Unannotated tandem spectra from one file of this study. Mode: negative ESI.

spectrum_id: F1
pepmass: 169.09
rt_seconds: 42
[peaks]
m/z: 169.09 | I: 260
m/z: 168.84 | I: 205
m/z: 144.92 | I: 770
m/z: 136.89 | I: 352
m/z: 134.89 | I: 999
END

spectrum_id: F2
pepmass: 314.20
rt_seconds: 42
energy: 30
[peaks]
m/z: 303.54 | I: 999
m/z: 303.53 | I: 562
m/z: 292.01 | I: 318
m/z: 241.34 | I: 342
m/z: 219.23 | I: 308
m/z: 193.58 | I: 310
m/z: 186.11 | I: 726
m/z: 180.47 | I: 332
m/z: 180.29 | I: 324
m/z: 159.99 | I: 315
m/z: 139.88 | I: 303
m/z: 138.85 | I: 305
m/z: 131.33 | I: 470
m/z: 129.09 | I: 429
m/z: 125.10 | I: 456
m/z: 122.62 | I: 347
m/z: 115.08 | I: 550
m/z: 100.44 | I: 318
m/z: 98.40 | I: 323
m/z: 95.47 | I: 351
m/z: 83.88 | I: 321
m/z: 74.01 | I: 328
m/z: 68.28 | I: 439
m/z: 68.28 | I: 360
m/z: 65.53 | I: 314
m/z: 63.07 | I: 342
m/z: 58.64 | I: 342
m/z: 51.39 | I: 310
END

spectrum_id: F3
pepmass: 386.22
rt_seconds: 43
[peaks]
m/z: 386.22 | I: 999
END

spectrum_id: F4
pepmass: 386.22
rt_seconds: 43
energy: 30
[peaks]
m/z: 350.13 | I: 307
m/z: 329.18 | I: 325
m/z: 303.54 | I: 298
m/z: 303.53 | I: 789
m/z: 303.53 | I: 999
m/z: 303.52 | I: 556
m/z: 283.57 | I: 312
m/z: 270.95 | I: 296
m/z: 212.28 | I: 298
m/z: 209.23 | I: 332
m/z: 209.23 | I: 399
m/z: 209.23 | I: 401
m/z: 209.23 | I: 353
m/z: 209.23 | I: 305
m/z: 163.25 | I: 327
m/z: 159.87 | I: 296
m/z: 107.29 | I: 311
m/z: 95.47 | I: 318
m/z: 91.80 | I: 299
m/z: 86.13 | I: 315
m/z: 74.08 | I: 362
m/z: 71.12 | I: 350
m/z: 70.99 | I: 342
m/z: 70.97 | I: 314
m/z: 65.86 | I: 300
m/z: 65.57 | I: 338
m/z: 61.99 | I: 297
m/z: 50.74 | I: 310
END

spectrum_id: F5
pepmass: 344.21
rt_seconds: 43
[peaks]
m/z: 344.21 | I: 735
m/z: 341.22 | I: 180
m/z: 340.21 | I: 999
END

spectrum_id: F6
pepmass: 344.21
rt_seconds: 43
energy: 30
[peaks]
m/z: 321.80 | I: 254
m/z: 303.53 | I: 999
m/z: 163.59 | I: 220
m/z: 125.28 | I: 266
m/z: 118.68 | I: 282
m/z: 105.59 | I: 271
m/z: 96.65 | I: 253
m/z: 89.44 | I: 273
m/z: 76.06 | I: 259
m/z: 73.43 | I: 239
m/z: 71.07 | I: 257
m/z: 68.81 | I: 355
m/z: 68.24 | I: 351
m/z: 52.42 | I: 275
END

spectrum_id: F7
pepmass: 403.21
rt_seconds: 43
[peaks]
m/z: 403.21 | I: 999
m/z: 402.21 | I: 204
END

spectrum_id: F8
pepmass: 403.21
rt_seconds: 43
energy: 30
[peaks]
m/z: 392.70 | I: 68
m/z: 342.39 | I: 71
m/z: 325.15 | I: 63
m/z: 303.54 | I: 133
m/z: 303.54 | I: 126
m/z: 303.54 | I: 187
m/z: 303.52 | I: 190
m/z: 286.03 | I: 62
m/z: 280.09 | I: 69
m/z: 249.07 | I: 65
m/z: 209.23 | I: 93
m/z: 169.20 | I: 64
m/z: 133.91 | I: 65
m/z: 99.33 | I: 69
m/z: 80.69 | I: 87
m/z: 77.44 | I: 78
m/z: 77.31 | I: 67
m/z: 74.10 | I: 64
m/z: 71.11 | I: 81
m/z: 65.67 | I: 75
m/z: 65.38 | I: 76
m/z: 65.37 | I: 72
m/z: 62.89 | I: 72
m/z: 61.99 | I: 999
m/z: 60.50 | I: 91
m/z: 55.12 | I: 70
m/z: 54.28 | I: 72
m/z: 50.54 | I: 73
END

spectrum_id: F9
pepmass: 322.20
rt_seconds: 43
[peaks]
m/z: 322.20 | I: 735
m/z: 319.23 | I: 245
m/z: 310.24 | I: 221
m/z: 308.22 | I: 360
m/z: 306.21 | I: 306
m/z: 305.21 | I: 377
m/z: 293.18 | I: 177
m/z: 291.20 | I: 729
m/z: 280.19 | I: 594
m/z: 277.18 | I: 999
m/z: 242.18 | I: 360
m/z: 224.13 | I: 209
m/z: 200.13 | I: 345
m/z: 198.11 | I: 284
m/z: 190.93 | I: 290
m/z: 186.11 | I: 305
m/z: 184.10 | I: 248
m/z: 182.99 | I: 207
m/z: 173.12 | I: 255
m/z: 170.83 | I: 210
m/z: 170.12 | I: 306
m/z: 146.94 | I: 195
m/z: 136.86 | I: 226
m/z: 134.86 | I: 629
m/z: 132.87 | I: 809
END

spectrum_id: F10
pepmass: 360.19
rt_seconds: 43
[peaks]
m/z: 360.19 | I: 999
END

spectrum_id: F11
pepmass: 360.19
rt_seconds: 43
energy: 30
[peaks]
m/z: 350.56 | I: 889
m/z: 333.37 | I: 898
m/z: 322.13 | I: 861
m/z: 303.53 | I: 968
m/z: 303.53 | I: 907
m/z: 291.98 | I: 810
m/z: 281.79 | I: 843
m/z: 243.30 | I: 984
m/z: 240.30 | I: 901
m/z: 222.43 | I: 978
m/z: 212.61 | I: 887
m/z: 194.89 | I: 925
m/z: 178.06 | I: 934
m/z: 116.95 | I: 891
m/z: 111.07 | I: 824
m/z: 108.14 | I: 856
m/z: 95.47 | I: 885
m/z: 76.43 | I: 894
m/z: 71.53 | I: 814
m/z: 70.37 | I: 817
m/z: 66.34 | I: 877
m/z: 63.77 | I: 839
m/z: 62.54 | I: 927
m/z: 57.25 | I: 830
m/z: 56.88 | I: 913
m/z: 54.85 | I: 999
m/z: 52.99 | I: 784
m/z: 50.80 | I: 830
END

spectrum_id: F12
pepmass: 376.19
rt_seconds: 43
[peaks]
m/z: 376.19 | I: 999
END

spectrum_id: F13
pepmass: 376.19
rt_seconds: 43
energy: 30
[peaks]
m/z: 330.26 | I: 722
m/z: 330.24 | I: 310
m/z: 325.30 | I: 288
m/z: 303.54 | I: 509
m/z: 303.54 | I: 816
m/z: 303.53 | I: 999
m/z: 303.52 | I: 622
m/z: 286.33 | I: 288
m/z: 252.74 | I: 287
m/z: 209.23 | I: 480
m/z: 193.48 | I: 315
m/z: 179.68 | I: 308
m/z: 149.45 | I: 322
m/z: 139.00 | I: 278
m/z: 92.11 | I: 304
m/z: 89.92 | I: 279
m/z: 71.25 | I: 300
m/z: 71.10 | I: 304
m/z: 71.06 | I: 286
m/z: 68.98 | I: 311
m/z: 68.43 | I: 327
m/z: 68.43 | I: 307
m/z: 68.33 | I: 309
m/z: 66.69 | I: 318
m/z: 65.33 | I: 304
m/z: 65.21 | I: 314
m/z: 54.53 | I: 300
m/z: 54.49 | I: 302
END

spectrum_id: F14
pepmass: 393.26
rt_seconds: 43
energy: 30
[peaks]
m/z: 369.74 | I: 77
m/z: 152.94 | I: 81
m/z: 138.38 | I: 73
m/z: 133.07 | I: 66
m/z: 129.95 | I: 69
m/z: 129.66 | I: 74
m/z: 129.07 | I: 80
m/z: 104.58 | I: 73
m/z: 89.99 | I: 78
m/z: 75.83 | I: 70
m/z: 66.22 | I: 79
m/z: 66.22 | I: 101
m/z: 63.79 | I: 80
m/z: 63.52 | I: 73
m/z: 61.99 | I: 999
m/z: 61.28 | I: 73
m/z: 61.23 | I: 78
m/z: 59.17 | I: 74
m/z: 57.59 | I: 70
END

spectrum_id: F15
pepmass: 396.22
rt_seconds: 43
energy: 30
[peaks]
m/z: 376.94 | I: 268
m/z: 303.53 | I: 999
m/z: 286.21 | I: 361
m/z: 249.90 | I: 237
m/z: 145.52 | I: 235
m/z: 113.82 | I: 274
m/z: 107.77 | I: 273
m/z: 77.28 | I: 334
m/z: 71.12 | I: 271
m/z: 71.08 | I: 340
m/z: 71.08 | I: 320
m/z: 71.05 | I: 344
m/z: 68.23 | I: 319
m/z: 68.21 | I: 258
m/z: 68.20 | I: 264
m/z: 65.64 | I: 252
m/z: 61.27 | I: 238
m/z: 56.45 | I: 270
m/z: 56.44 | I: 299
m/z: 54.27 | I: 267
m/z: 53.75 | I: 274
m/z: 50.74 | I: 290
END

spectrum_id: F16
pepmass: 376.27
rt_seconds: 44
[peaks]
m/z: 376.27 | I: 999
END

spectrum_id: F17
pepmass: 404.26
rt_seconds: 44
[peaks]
m/z: 404.26 | I: 120
m/z: 391.25 | I: 82
m/z: 390.25 | I: 507
m/z: 388.27 | I: 79
m/z: 388.23 | I: 276
m/z: 386.22 | I: 105
m/z: 380.22 | I: 72
m/z: 376.27 | I: 166
m/z: 375.26 | I: 201
m/z: 374.25 | I: 999
m/z: 373.24 | I: 66
m/z: 372.24 | I: 370
m/z: 370.22 | I: 181
m/z: 364.23 | I: 108
m/z: 358.26 | I: 255
m/z: 356.24 | I: 95
m/z: 354.23 | I: 69
m/z: 344.21 | I: 68
m/z: 340.21 | I: 66
m/z: 328.21 | I: 56
m/z: 324.22 | I: 85
m/z: 322.20 | I: 57
m/z: 277.18 | I: 92
m/z: 242.18 | I: 65
m/z: 173.93 | I: 98
m/z: 144.92 | I: 275
m/z: 136.89 | I: 116
m/z: 134.89 | I: 328
END

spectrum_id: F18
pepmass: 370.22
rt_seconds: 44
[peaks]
m/z: 370.22 | I: 999
END

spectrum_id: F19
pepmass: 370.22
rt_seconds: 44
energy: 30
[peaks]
m/z: 303.54 | I: 519
m/z: 303.54 | I: 387
m/z: 303.54 | I: 625
m/z: 303.54 | I: 700
m/z: 303.53 | I: 649
m/z: 303.53 | I: 999
m/z: 303.53 | I: 709
m/z: 250.78 | I: 277
m/z: 250.03 | I: 245
m/z: 228.01 | I: 246
m/z: 209.23 | I: 398
m/z: 209.23 | I: 409
m/z: 209.23 | I: 315
m/z: 204.88 | I: 252
m/z: 149.94 | I: 247
m/z: 95.47 | I: 310
m/z: 82.71 | I: 269
m/z: 77.43 | I: 268
m/z: 76.43 | I: 274
m/z: 74.10 | I: 249
m/z: 71.93 | I: 291
m/z: 71.04 | I: 317
m/z: 70.90 | I: 301
m/z: 70.85 | I: 275
m/z: 60.84 | I: 311
m/z: 58.59 | I: 265
m/z: 57.81 | I: 284
m/z: 50.80 | I: 275
END

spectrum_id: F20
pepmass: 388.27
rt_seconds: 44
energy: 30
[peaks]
m/z: 369.01 | I: 386
m/z: 322.51 | I: 422
m/z: 313.99 | I: 395
m/z: 303.53 | I: 999
m/z: 243.75 | I: 408
m/z: 221.29 | I: 441
m/z: 207.92 | I: 403
m/z: 163.27 | I: 452
m/z: 141.12 | I: 434
m/z: 125.09 | I: 369
m/z: 116.61 | I: 382
m/z: 109.46 | I: 397
m/z: 107.77 | I: 375
m/z: 106.97 | I: 388
m/z: 104.98 | I: 383
m/z: 97.71 | I: 397
m/z: 91.86 | I: 414
m/z: 85.16 | I: 378
m/z: 77.08 | I: 448
m/z: 74.54 | I: 425
m/z: 72.91 | I: 394
m/z: 71.62 | I: 416
m/z: 71.00 | I: 459
m/z: 66.13 | I: 392
m/z: 56.84 | I: 415
m/z: 54.83 | I: 439
m/z: 54.54 | I: 408
m/z: 52.88 | I: 383
END

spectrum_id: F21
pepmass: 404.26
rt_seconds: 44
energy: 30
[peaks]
m/z: 303.54 | I: 999
m/z: 303.52 | I: 943
m/z: 271.86 | I: 533
m/z: 264.84 | I: 592
m/z: 250.27 | I: 476
m/z: 247.58 | I: 543
m/z: 242.26 | I: 504
m/z: 237.00 | I: 537
m/z: 235.34 | I: 547
m/z: 228.03 | I: 608
m/z: 209.23 | I: 619
m/z: 199.45 | I: 544
m/z: 197.67 | I: 568
m/z: 191.11 | I: 675
m/z: 183.41 | I: 570
m/z: 107.78 | I: 637
m/z: 95.47 | I: 613
m/z: 70.97 | I: 506
m/z: 67.36 | I: 552
m/z: 65.98 | I: 508
m/z: 63.63 | I: 535
m/z: 61.99 | I: 701
m/z: 61.31 | I: 525
m/z: 61.17 | I: 576
m/z: 60.66 | I: 547
m/z: 58.85 | I: 568
m/z: 56.80 | I: 578
END

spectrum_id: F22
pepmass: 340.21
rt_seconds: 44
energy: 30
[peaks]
m/z: 340.21 | I: 806
m/z: 303.54 | I: 452
m/z: 303.54 | I: 999
m/z: 303.52 | I: 652
m/z: 269.87 | I: 311
m/z: 248.55 | I: 318
m/z: 209.23 | I: 363
m/z: 209.23 | I: 392
m/z: 203.00 | I: 310
m/z: 186.11 | I: 364
m/z: 179.81 | I: 316
m/z: 170.12 | I: 343
m/z: 169.44 | I: 310
m/z: 163.26 | I: 315
m/z: 143.07 | I: 314
m/z: 141.79 | I: 360
m/z: 115.08 | I: 493
m/z: 110.12 | I: 308
m/z: 99.04 | I: 677
m/z: 90.00 | I: 304
m/z: 85.03 | I: 370
m/z: 76.42 | I: 352
m/z: 74.02 | I: 343
m/z: 71.10 | I: 327
m/z: 70.15 | I: 339
m/z: 68.29 | I: 409
m/z: 65.51 | I: 385
m/z: 63.23 | I: 301
END

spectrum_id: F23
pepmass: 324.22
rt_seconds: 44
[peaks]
m/z: 324.22 | I: 999
END

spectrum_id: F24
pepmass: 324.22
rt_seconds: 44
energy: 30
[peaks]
m/z: 324.22 | I: 892
m/z: 306.21 | I: 581
m/z: 303.54 | I: 317
m/z: 303.54 | I: 629
m/z: 303.53 | I: 999
m/z: 303.53 | I: 904
m/z: 303.52 | I: 940
m/z: 286.60 | I: 297
m/z: 268.40 | I: 306
m/z: 268.23 | I: 364
m/z: 215.25 | I: 298
m/z: 209.23 | I: 644
m/z: 209.23 | I: 301
m/z: 182.93 | I: 312
m/z: 181.99 | I: 325
m/z: 179.56 | I: 309
m/z: 169.12 | I: 388
m/z: 158.69 | I: 328
m/z: 155.11 | I: 333
m/z: 137.10 | I: 299
m/z: 129.35 | I: 293
m/z: 85.19 | I: 301
m/z: 85.19 | I: 292
m/z: 83.05 | I: 344
m/z: 71.22 | I: 368
m/z: 70.94 | I: 296
m/z: 66.00 | I: 299
m/z: 61.28 | I: 338
END

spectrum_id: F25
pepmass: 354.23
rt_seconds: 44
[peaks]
m/z: 354.23 | I: 999
END

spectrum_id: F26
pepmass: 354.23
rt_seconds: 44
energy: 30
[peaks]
m/z: 303.54 | I: 999
m/z: 303.52 | I: 679
m/z: 243.93 | I: 462
m/z: 228.08 | I: 586
m/z: 208.15 | I: 471
m/z: 178.95 | I: 433
m/z: 171.56 | I: 453
m/z: 165.17 | I: 437
m/z: 159.84 | I: 465
m/z: 158.25 | I: 447
m/z: 157.66 | I: 508
m/z: 156.89 | I: 480
m/z: 140.78 | I: 559
m/z: 128.87 | I: 436
m/z: 122.00 | I: 567
m/z: 113.21 | I: 476
m/z: 108.56 | I: 460
m/z: 104.71 | I: 537
m/z: 100.55 | I: 445
m/z: 95.71 | I: 470
m/z: 89.02 | I: 481
m/z: 86.76 | I: 448
m/z: 76.43 | I: 483
m/z: 68.18 | I: 451
m/z: 65.04 | I: 440
m/z: 58.15 | I: 582
m/z: 54.82 | I: 491
END

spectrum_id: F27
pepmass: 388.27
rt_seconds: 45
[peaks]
m/z: 388.27 | I: 58
m/z: 388.23 | I: 182
m/z: 386.22 | I: 67
m/z: 380.22 | I: 56
m/z: 376.27 | I: 135
m/z: 375.26 | I: 213
m/z: 374.25 | I: 999
m/z: 373.24 | I: 59
m/z: 372.24 | I: 283
m/z: 370.22 | I: 148
m/z: 364.23 | I: 104
m/z: 359.26 | I: 45
m/z: 358.26 | I: 224
m/z: 356.24 | I: 114
m/z: 354.23 | I: 56
m/z: 344.21 | I: 49
m/z: 342.23 | I: 44
m/z: 340.21 | I: 54
m/z: 328.21 | I: 41
m/z: 326.23 | I: 45
m/z: 324.22 | I: 67
m/z: 322.20 | I: 44
m/z: 291.20 | I: 52
m/z: 277.18 | I: 73
m/z: 173.93 | I: 78
m/z: 144.92 | I: 212
m/z: 136.89 | I: 75
m/z: 134.89 | I: 228
END

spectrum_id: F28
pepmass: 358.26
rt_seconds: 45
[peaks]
m/z: 358.26 | I: 999
END

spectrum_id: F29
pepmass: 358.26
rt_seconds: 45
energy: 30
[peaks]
m/z: 328.62 | I: 393
m/z: 325.15 | I: 363
m/z: 303.55 | I: 501
m/z: 303.54 | I: 596
m/z: 303.54 | I: 500
m/z: 303.53 | I: 999
m/z: 303.53 | I: 467
m/z: 303.52 | I: 841
m/z: 235.80 | I: 327
m/z: 209.23 | I: 356
m/z: 209.23 | I: 346
m/z: 110.99 | I: 348
m/z: 107.77 | I: 357
m/z: 77.15 | I: 354
m/z: 76.42 | I: 363
m/z: 74.02 | I: 330
m/z: 71.23 | I: 344
m/z: 69.00 | I: 346
m/z: 68.74 | I: 343
m/z: 67.35 | I: 392
m/z: 67.09 | I: 331
m/z: 66.24 | I: 385
m/z: 65.02 | I: 340
m/z: 63.92 | I: 379
m/z: 63.70 | I: 351
m/z: 58.99 | I: 338
m/z: 54.93 | I: 331
m/z: 51.19 | I: 403
END

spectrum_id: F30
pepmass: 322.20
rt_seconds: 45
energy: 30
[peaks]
m/z: 322.20 | I: 781
m/z: 304.19 | I: 674
m/z: 303.54 | I: 999
m/z: 303.37 | I: 376
m/z: 281.51 | I: 416
m/z: 263.13 | I: 393
m/z: 229.93 | I: 406
m/z: 170.12 | I: 418
m/z: 169.55 | I: 468
m/z: 159.53 | I: 477
m/z: 142.92 | I: 381
m/z: 132.79 | I: 434
m/z: 122.62 | I: 617
m/z: 107.70 | I: 444
m/z: 95.01 | I: 419
m/z: 77.03 | I: 394
m/z: 71.70 | I: 487
m/z: 71.26 | I: 479
m/z: 71.09 | I: 397
m/z: 68.29 | I: 415
m/z: 68.22 | I: 422
m/z: 66.12 | I: 400
m/z: 66.07 | I: 496
m/z: 65.61 | I: 502
m/z: 64.69 | I: 407
m/z: 60.77 | I: 428
m/z: 58.03 | I: 387
m/z: 52.41 | I: 423
END
